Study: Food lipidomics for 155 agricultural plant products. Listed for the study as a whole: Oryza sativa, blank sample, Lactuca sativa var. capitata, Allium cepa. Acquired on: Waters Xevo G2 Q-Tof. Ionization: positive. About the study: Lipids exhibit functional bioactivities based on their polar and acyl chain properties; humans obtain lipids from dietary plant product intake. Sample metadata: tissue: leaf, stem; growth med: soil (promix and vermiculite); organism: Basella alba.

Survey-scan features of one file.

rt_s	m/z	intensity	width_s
598	973.894	4.6e2	2
598	156.140	3.7e2	2
598	428.374	4.2e2	2
598	899.836	1.4e3	2
598	690.483	8.1e2	2
598	718.550	5.4e2	2
598	207.160	4.1e2	1
598	1441.435	3.6e2	2
599	149.024	9.4e2	32
599	947.674	7.3e2	2
599	949.676	9.4e2	3
599	886.828	6.9e2	3
599	139.123	5.0e2	8
599	301.219	4.5e2	4
599	894.528	3.9e2	2
599	999.908	8.6e2	4
599	1001.944	6.2e2	1
599	986.908	5.3e2	2
599	392.285	6.9e2	4
599	338.341	3.4e2	5
599	863.760	3.1e2	3
600	690.503	8.7e2	4
600	934.869	5.0e2	2
600	129.099	3.6e2	2
600	1000.922	9.1e2	3
600	784.579	4.5e2	4
600	974.855	3.9e2	2
600	898.845	3.6e2	2
600	693.453	3.5e2	5
600	410.386	4.2e2	1
600	961.873	3.9e2	2
600	183.141	3.9e2	3
600	894.568	3.5e2	3
600	190.946	3.4e2	2
600	963.836	3.2e2	2
600	985.881	3.1e2	3
601	183.151	8.2e2	9
601	450.353	4.1e2	3
601	537.440	3.4e2	4
601	794.770	5.5e2	7
